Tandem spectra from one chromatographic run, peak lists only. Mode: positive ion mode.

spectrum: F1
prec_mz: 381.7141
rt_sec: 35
peak_mz: [84.0429, 84.0799, 91.0540, 101.0698, 118.0644, 119.0487, 128.0822, 129.0668, 129.1020, 130.1056, 136.0753, 137.0797, 147.0427, 181.0981, 202.0877, 215.1399, 222.1234, 239.1512, 240.1350, 257.1253, 257.1640, 275.1034, 291.1784, 292.1304, 300.1808, 343.2376, 367.2106, 368.1939, 381.7166]
i: [58, 96, 124, 31, 22, 107, 46, 48, 239, 23, 1000, 71, 52, 145, 26, 189, 20, 97, 97, 34, 25, 27, 23, 54, 25, 49, 36, 25, 24]

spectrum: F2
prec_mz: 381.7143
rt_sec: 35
peak_mz: [83.0598, 84.0426, 84.0801, 91.0536, 101.0700, 119.0479, 128.0810, 129.0656, 129.1021, 136.0756, 137.0793, 147.0437, 181.0977, 215.1405, 216.1424, 239.1507, 240.1358, 257.1260, 257.1630, 275.1044, 291.1766, 292.1309, 343.2368, 351.1684, 367.2106, 373.1987, 381.7161]
i: [26, 51, 87, 88, 42, 85, 25, 38, 275, 1000, 90, 82, 166, 229, 21, 88, 104, 27, 27, 26, 28, 50, 54, 22, 27, 29, 36]

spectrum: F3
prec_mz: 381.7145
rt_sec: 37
peak_mz: [84.0431, 84.0796, 91.0529, 119.0482, 128.0812, 129.0667, 129.1024, 136.0755, 137.0788, 146.0910, 147.0443, 181.0978, 202.0859, 215.1397, 216.1421, 239.1524, 240.1372, 241.1360, 257.1264, 257.1631, 275.1046, 283.1539, 291.1772, 292.1297, 300.1828, 343.2348, 367.2130, 368.2004, 373.1989, 381.7130]
i: [48, 95, 91, 73, 24, 24, 283, 1000, 120, 22, 81, 189, 35, 213, 26, 95, 110, 22, 29, 44, 33, 22, 33, 46, 22, 51, 38, 32, 38, 28]

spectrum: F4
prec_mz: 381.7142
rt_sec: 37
peak_mz: [83.0596, 84.0437, 84.0805, 86.0957, 91.0533, 101.0711, 107.0470, 110.0697, 119.0482, 129.0729, 129.1022, 130.1032, 136.0758, 137.0784, 147.0440, 181.0699, 181.0984, 182.0995, 195.1102, 215.1403, 216.1424, 239.1513, 240.1362, 257.1273, 275.1028, 283.1514, 291.1756, 292.1364, 300.1844, 343.2332, 368.1979, 380.2039, 381.7124]
i: [34, 62, 117, 21, 117, 22, 20, 35, 123, 36, 219, 20, 1000, 89, 81, 20, 126, 26, 21, 158, 21, 88, 107, 41, 27, 28, 70, 58, 38, 47, 21, 36, 22]

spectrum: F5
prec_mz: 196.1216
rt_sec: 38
peak_mz: [83.0405, 84.0771, 85.0809, 86.0675, 86.0966, 93.0654, 98.0608, 103.0534, 104.0525, 120.0809, 121.0822, 122.0294, 122.0971, 123.0893, 125.0731, 126.1148, 127.0405, 127.0828, 129.0835, 129.1010, 130.0840, 136.0770, 137.0544, 139.0763, 141.1398, 147.1151, 148.1180, 150.0525, 151.0956, 154.0719, 161.0688, 163.0591, 172.0664, 172.1213, 177.0736, 179.0651]
i: [30, 162, 32, 46, 40, 35, 58, 76, 110, 1000, 93, 30, 30, 36, 75, 30, 35, 31, 36, 71, 75, 76, 36, 30, 34, 90, 31, 49, 34, 35, 34, 34, 112, 88, 31, 31]

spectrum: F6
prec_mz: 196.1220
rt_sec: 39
peak_mz: [84.0786, 98.0553, 101.1012, 102.0515, 103.0466, 105.0519, 110.0715, 113.0267, 113.0681, 120.0807, 120.1097, 121.0843, 126.0318, 127.0395, 129.1049, 130.0471, 130.0907, 135.0913, 136.0766, 141.0456, 147.0592, 147.1148, 149.0765, 151.1207, 153.0607, 154.0741, 156.0772, 158.1011, 161.0605, 163.0654, 169.1295, 172.0704, 178.0703, 181.0727, 181.1328, 183.0033]
i: [312, 80, 42, 74, 138, 44, 38, 44, 44, 1000, 53, 215, 49, 65, 161, 44, 71, 71, 58, 42, 44, 127, 39, 52, 52, 83, 58, 41, 42, 46, 58, 193, 42, 109, 44, 42]

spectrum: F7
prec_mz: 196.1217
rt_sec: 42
peak_mz: [84.0511, 84.0788, 86.0951, 90.0196, 91.0553, 100.0230, 101.1076, 103.0501, 110.0709, 116.9742, 120.0796, 121.0866, 124.0292, 124.1104, 127.0407, 127.9947, 130.0438, 130.0936, 134.0701, 136.0317, 141.0651, 141.1002, 147.1143, 151.9065, 154.0676, 157.0685, 161.0603, 169.0788, 169.1317, 170.0757, 172.0678, 173.9927, 177.0914, 178.1082, 181.0513, 186.9874]
i: [35, 159, 34, 45, 40, 33, 30, 83, 73, 44, 1000, 80, 55, 31, 38, 40, 34, 60, 38, 31, 36, 36, 159, 46, 59, 36, 80, 31, 65, 48, 199, 30, 51, 59, 34, 44]

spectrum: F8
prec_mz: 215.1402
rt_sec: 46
peak_mz: [84.0424, 84.0814, 86.0969, 105.0678, 110.0700, 112.0744, 112.1118, 114.0852, 118.0338, 124.1029, 126.0788, 126.1272, 129.1041, 130.0842, 131.0863, 132.0814, 136.0830, 140.1063, 141.0661, 141.1034, 141.1331, 142.1205, 145.0224, 153.1415, 169.0921, 169.1338, 171.1039, 175.0923, 176.0823, 178.0912, 187.1422, 191.0278, 196.0509, 197.1297, 198.2210, 215.1426]
i: [99, 188, 585, 168, 62, 72, 92, 103, 72, 86, 75, 62, 65, 164, 99, 99, 62, 79, 182, 322, 86, 140, 106, 62, 116, 1000, 72, 75, 68, 116, 158, 68, 86, 558, 65, 805]

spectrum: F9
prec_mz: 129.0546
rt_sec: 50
peak_mz: [82.0641, 83.0469, 84.0435, 84.0794, 101.0616, 111.0630, 129.0536]
i: [68, 209, 155, 51, 206, 42, 1000]

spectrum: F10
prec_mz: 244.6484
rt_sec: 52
peak_mz: [84.0516, 84.0805, 86.0988, 95.0596, 103.0493, 104.0518, 116.0516, 120.0805, 121.0826, 129.1016, 130.0548, 130.0831, 132.0493, 132.0903, 135.0446, 136.0787, 147.0920, 147.1139, 154.0696, 160.0687, 167.0715, 168.0824, 170.0592, 170.0883, 173.1258, 182.0956, 183.1494, 184.1116, 201.1065, 209.1305, 216.1423, 217.1340, 226.1554, 229.1170, 229.8025, 243.1358]
i: [84, 591, 151, 90, 80, 166, 69, 1000, 70, 575, 112, 378, 76, 127, 86, 78, 110, 378, 74, 108, 76, 98, 74, 80, 69, 69, 115, 194, 74, 129, 72, 554, 106, 88, 70, 82]

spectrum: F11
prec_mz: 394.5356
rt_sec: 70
peak_mz: [84.0430, 84.0777, 86.0980, 95.0589, 102.0509, 110.0694, 111.0761, 120.0805, 129.1026, 130.0500, 136.0754, 148.0595, 154.0889, 178.1355, 215.1518, 221.1738, 223.1576, 225.1292, 228.1706, 231.1414, 231.1721, 234.1242, 235.1267, 249.1718, 250.1798, 251.1444, 259.1035, 277.1714, 309.1827, 310.1889, 330.1829, 341.2237, 357.2063, 367.6825, 375.7122, 376.1938]
i: [501, 419, 196, 136, 204, 1000, 114, 471, 216, 182, 285, 487, 234, 208, 108, 172, 272, 120, 110, 114, 104, 351, 156, 475, 106, 154, 172, 166, 198, 182, 239, 122, 230, 106, 148, 341]

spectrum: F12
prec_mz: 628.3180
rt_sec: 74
peak_mz: [84.0785, 86.0950, 104.0514, 120.0793, 127.0859, 129.1027, 130.0845, 141.1044, 147.1141, 155.0806, 169.0979, 192.1142, 221.1037, 226.1600, 227.1594, 244.1261, 244.1675, 245.1711, 276.1342, 314.1188, 315.1152, 315.1951, 316.1135, 332.1009, 348.9463, 351.1413, 351.1684, 352.1709, 385.1550, 386.1623, 446.2537, 589.1968, 611.2565, 626.3502, 626.3892, 628.3185]
i: [34, 7, 110, 7, 9, 24, 24, 17, 82, 18, 13, 8, 8, 25, 13, 8, 167, 22, 10, 55, 7, 11, 11, 8, 7, 8, 13, 7, 20, 9, 8, 7, 9, 8, 8, 1000]

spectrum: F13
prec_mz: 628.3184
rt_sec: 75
peak_mz: [84.0812, 101.1056, 104.0518, 108.0817, 110.0747, 129.1026, 130.0849, 141.1003, 147.1130, 155.0814, 169.0923, 174.1188, 183.0685, 203.0872, 209.1270, 220.1043, 221.1039, 226.1235, 226.1564, 227.1604, 240.0813, 244.1678, 245.1724, 286.1397, 309.1612, 314.1197, 315.1238, 315.2040, 331.1359, 332.0966, 350.1799, 360.6888, 386.1681, 482.2136, 572.2390, 628.3197]
i: [44, 11, 123, 7, 10, 37, 19, 15, 84, 18, 8, 8, 9, 14, 9, 9, 17, 9, 42, 15, 7, 233, 41, 10, 8, 50, 14, 13, 8, 13, 8, 10, 11, 9, 7, 1000]

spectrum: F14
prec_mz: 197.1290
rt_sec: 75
peak_mz: [79.0522, 83.0563, 84.0782, 91.0527, 107.0502, 110.0678, 111.0912, 112.1095, 116.0692, 119.0570, 120.0835, 126.0528, 129.0643, 129.1090, 136.0906, 137.0235, 137.0732, 139.0885, 140.0569, 141.1398, 144.0412, 147.0948, 149.1027, 153.0456, 153.0637, 161.0282, 166.1074, 167.0419, 169.1398, 171.0560, 175.0390, 178.1061, 180.0944, 182.0681, 185.0859, 197.1310]
i: [52, 50, 113, 60, 50, 101, 78, 78, 109, 62, 70, 66, 72, 135, 76, 56, 68, 111, 62, 113, 70, 58, 58, 64, 86, 109, 83, 54, 70, 113, 62, 52, 52, 105, 52, 1000]

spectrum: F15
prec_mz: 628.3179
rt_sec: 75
peak_mz: [84.0806, 101.1073, 104.0522, 105.0521, 110.0704, 127.0434, 127.0865, 129.1016, 130.0858, 147.0832, 147.1116, 148.1172, 155.0835, 169.0961, 183.0827, 187.1086, 198.1229, 220.1119, 221.1066, 226.1535, 227.1759, 235.0804, 244.1281, 244.1674, 245.1717, 249.1774, 269.0995, 314.0793, 314.1195, 315.1221, 315.2068, 337.1642, 385.1672, 446.2537, 589.2188, 628.3198]
i: [29, 10, 137, 13, 7, 6, 17, 63, 39, 9, 87, 7, 13, 13, 12, 7, 7, 6, 9, 32, 6, 6, 17, 247, 46, 6, 7, 6, 59, 21, 14, 8, 12, 6, 8, 1000]

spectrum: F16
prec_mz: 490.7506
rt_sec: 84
peak_mz: [84.0805, 86.0948, 110.0704, 116.0696, 120.0792, 129.1021, 147.0760, 176.1176, 217.1371, 229.1536, 235.1228, 244.1313, 245.1288, 261.1253, 289.1535, 341.1848, 360.6905, 361.1925, 361.6931, 488.2557]
i: [34, 22, 127, 149, 40, 123, 36, 23, 41, 44, 24, 81, 61, 55, 22, 82, 1000, 443, 121, 45]

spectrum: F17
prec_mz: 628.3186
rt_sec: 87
peak_mz: [84.0796, 104.0520, 105.0546, 129.1020, 130.0860, 141.1037, 147.1136, 155.0810, 169.0989, 183.0787, 209.1267, 226.1555, 227.1486, 238.1225, 244.1673, 245.1672, 314.1172, 315.1205, 315.2014, 367.2156, 367.7102, 385.1589, 628.3192]
i: [31, 121, 7, 32, 29, 12, 64, 11, 10, 16, 5, 30, 7, 14, 199, 17, 49, 7, 13, 8, 8, 12, 1000]

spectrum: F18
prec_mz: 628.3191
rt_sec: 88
peak_mz: [84.0795, 104.0522, 105.0528, 106.0470, 129.1021, 130.0862, 136.0761, 141.1010, 147.1118, 155.0826, 183.0737, 209.1325, 220.1104, 226.1564, 227.1406, 227.1621, 238.1214, 244.1673, 245.1691, 286.1225, 314.1204, 315.2055, 366.2053, 367.2194, 385.1592, 626.3788, 628.3187]
i: [17, 134, 6, 7, 46, 30, 7, 11, 60, 24, 6, 6, 5, 29, 7, 6, 16, 215, 27, 9, 60, 19, 5, 7, 9, 6, 1000]

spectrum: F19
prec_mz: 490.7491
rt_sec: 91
peak_mz: [84.0432, 84.0804, 110.0709, 116.0708, 120.0797, 129.1022, 176.1195, 217.1356, 226.1171, 244.1315, 245.1318, 261.1269, 289.1614, 303.1635, 341.1839, 360.6902, 361.1916, 361.6920, 488.2541]
i: [37, 47, 143, 137, 48, 65, 25, 47, 30, 70, 59, 22, 31, 24, 46, 1000, 418, 84, 23]

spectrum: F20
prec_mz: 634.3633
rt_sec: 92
peak_mz: [84.0787, 120.0814, 129.1020, 130.0508, 130.1074, 136.0749, 147.0765, 147.1129, 154.0722, 169.1290, 181.0996, 227.1035, 243.1104, 244.1304, 245.1331, 254.1340, 256.1653, 261.1242, 263.1461, 274.0999, 275.1411, 280.0977, 292.1679, 328.1707, 343.1998, 344.1922, 378.2092, 391.2371, 392.1697, 392.2404, 507.7627, 571.3328, 572.3380, 631.3052, 634.3631]
i: [97, 39, 407, 66, 28, 188, 167, 25, 27, 21, 49, 46, 24, 1000, 76, 21, 41, 38, 25, 26, 26, 156, 97, 37, 118, 24, 27, 214, 23, 28, 25, 30, 21, 22, 801]

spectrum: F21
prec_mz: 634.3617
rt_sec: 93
peak_mz: [84.0796, 116.0693, 119.0507, 120.0816, 129.1022, 130.0502, 136.0757, 137.0791, 147.0762, 147.1134, 181.0987, 181.1364, 210.1631, 227.1056, 227.1380, 235.1457, 244.1306, 244.1666, 245.1001, 245.1339, 254.1353, 255.1171, 256.1687, 261.1287, 280.0989, 292.1688, 300.1736, 310.1573, 328.1678, 335.0960, 343.2010, 391.2370, 392.1709, 392.2380, 571.3315, 634.3619]
i: [85, 35, 28, 52, 489, 107, 224, 32, 234, 31, 104, 29, 44, 46, 44, 44, 1000, 89, 28, 106, 29, 40, 150, 70, 128, 110, 29, 32, 77, 59, 129, 207, 49, 40, 35, 829]

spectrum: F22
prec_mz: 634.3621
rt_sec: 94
peak_mz: [84.0792, 119.0495, 120.0824, 125.0733, 129.1026, 130.0496, 130.1068, 136.0753, 147.0766, 147.1120, 153.1002, 181.0970, 210.1651, 226.1543, 227.1058, 244.1314, 244.1666, 245.1341, 254.1287, 255.1107, 256.1689, 257.1693, 261.1259, 275.1391, 280.0991, 292.1640, 300.1770, 310.1553, 328.1638, 343.2007, 391.2367, 392.1661, 392.2367, 571.3287, 572.3223, 634.3625]
i: [77, 31, 37, 30, 392, 64, 43, 200, 183, 24, 34, 69, 26, 23, 70, 1000, 96, 131, 64, 39, 77, 24, 42, 37, 83, 82, 24, 28, 55, 105, 150, 36, 33, 58, 27, 894]

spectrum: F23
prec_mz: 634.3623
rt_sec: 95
peak_mz: [84.0804, 116.0676, 120.0822, 125.0734, 129.1019, 130.0511, 130.0834, 136.0755, 147.0759, 147.1128, 153.1041, 181.0970, 210.1628, 217.1376, 227.1039, 244.1307, 245.0981, 245.1301, 245.1709, 255.1129, 256.1692, 261.1246, 280.0962, 292.1667, 293.1715, 301.1525, 328.1669, 343.2011, 373.2197, 391.2368, 392.1704, 392.2398, 571.3340, 572.3314, 617.3193, 634.3621]
i: [77, 32, 24, 34, 372, 40, 22, 120, 167, 24, 36, 88, 37, 29, 42, 1000, 38, 102, 25, 30, 120, 27, 64, 91, 25, 22, 59, 83, 37, 237, 25, 46, 50, 26, 25, 807]

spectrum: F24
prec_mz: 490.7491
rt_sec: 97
peak_mz: [84.0797, 110.0714, 116.0700, 120.0793, 129.1006, 217.1355, 244.1321, 245.1313, 303.1589, 315.0688, 341.1842, 360.6906, 361.1919, 361.6931, 488.2526, 488.3257]
i: [23, 80, 136, 33, 54, 39, 75, 62, 27, 31, 32, 1000, 290, 101, 32, 33]

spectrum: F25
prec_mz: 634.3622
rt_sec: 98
peak_mz: [84.0797, 125.0713, 129.1021, 130.0489, 136.0756, 147.0472, 147.0763, 181.0980, 181.1337, 210.1620, 227.1071, 244.1305, 245.1333, 247.1462, 256.1677, 275.1393, 292.1676, 293.1700, 328.1664, 343.1990, 373.2268, 391.2378, 392.1690, 392.2375, 634.3618]
i: [77, 23, 353, 61, 131, 20, 160, 78, 25, 21, 40, 1000, 121, 26, 94, 23, 113, 26, 63, 115, 29, 178, 23, 38, 967]

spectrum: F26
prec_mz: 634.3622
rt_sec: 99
peak_mz: [84.0797, 129.1023, 130.0492, 136.0757, 147.0475, 147.0766, 181.0967, 210.1608, 227.1063, 244.1312, 244.1659, 245.1319, 254.1483, 256.1676, 275.1412, 292.1693, 328.1664, 343.2001, 391.2366, 392.2406, 571.3289, 634.3619]
i: [71, 450, 62, 114, 20, 160, 26, 36, 52, 1000, 40, 108, 22, 86, 28, 83, 38, 115, 183, 45, 21, 817]

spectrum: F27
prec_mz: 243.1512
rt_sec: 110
peak_mz: [84.0435, 84.0776, 86.0938, 101.0640, 103.0539, 105.0488, 105.0677, 106.0703, 110.0645, 120.0794, 125.0529, 126.0572, 129.1019, 130.0466, 130.0662, 136.0803, 141.0615, 141.1390, 155.1180, 156.0803, 157.1085, 165.0517, 179.0870, 184.1131, 185.1074, 188.1005, 192.1141, 195.0923, 197.1277, 198.1130, 201.1069, 207.1205, 213.1273, 215.0317, 225.1280, 243.1527]
i: [104, 54, 151, 52, 83, 239, 720, 104, 74, 205, 59, 74, 63, 135, 323, 104, 63, 68, 52, 95, 63, 70, 52, 50, 65, 63, 52, 93, 70, 83, 56, 68, 210, 77, 79, 1000]

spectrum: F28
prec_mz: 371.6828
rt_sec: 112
peak_mz: [84.0435, 86.0952, 91.0539, 112.0865, 119.0501, 136.0756, 137.0769, 144.0788, 159.0936, 188.1030, 195.1124, 222.0797, 223.1090, 226.1147, 226.9998, 230.1294, 233.1310, 239.1037, 240.1076, 249.1083, 252.1409, 253.1363, 256.0619, 257.0605, 275.1550, 285.0658, 292.1839, 301.0354, 303.0279, 317.0286, 320.1721, 329.0268, 330.0300, 346.6888, 347.0365, 362.2421]
i: [37, 59, 34, 73, 48, 1000, 54, 52, 29, 41, 43, 44, 73, 30, 31, 41, 66, 126, 31, 34, 67, 31, 50, 69, 47, 44, 77, 136, 51, 36, 96, 245, 36, 29, 42, 30]

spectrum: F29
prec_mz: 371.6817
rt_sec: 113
peak_mz: [76.0345, 84.0475, 84.0786, 84.9626, 86.0999, 91.0543, 110.0704, 112.0849, 119.0466, 136.0760, 137.0741, 144.0815, 157.0988, 157.1129, 158.1137, 160.0750, 176.0715, 185.0921, 188.1100, 195.1199, 222.0749, 233.1286, 235.1268, 239.1033, 252.1440, 261.1362, 275.1599, 292.1751, 301.0311, 303.1446, 317.0253, 319.0401, 320.1716, 329.0295, 330.0226, 347.0354]
i: [55, 43, 45, 31, 52, 100, 50, 96, 48, 1000, 60, 218, 51, 48, 49, 36, 32, 35, 53, 41, 37, 53, 31, 121, 55, 31, 156, 70, 86, 38, 42, 34, 129, 226, 48, 61]

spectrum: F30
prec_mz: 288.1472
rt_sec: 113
peak_mz: [84.0428, 86.0960, 102.0698, 103.0529, 110.0676, 115.0890, 116.0678, 120.0800, 126.0551, 129.0964, 130.0630, 131.0699, 136.0739, 139.0890, 139.1213, 156.1013, 159.0951, 167.1173, 172.0583, 181.1004, 188.0727, 195.1787, 208.1138, 217.1407, 225.1380, 240.1394, 248.0742, 250.1218, 257.0991, 257.1478, 266.1848, 269.1506, 272.0709, 273.0780, 281.1953, 285.0662]
i: [348, 305, 182, 99, 166, 122, 162, 1000, 142, 199, 238, 142, 126, 129, 113, 132, 172, 146, 113, 146, 255, 106, 126, 152, 142, 103, 162, 136, 176, 305, 113, 172, 106, 182, 109, 106]

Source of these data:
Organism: Escherichia coli
Instrument: maXis 4G
Run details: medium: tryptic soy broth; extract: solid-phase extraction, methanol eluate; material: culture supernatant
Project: AMG Bloom Attack
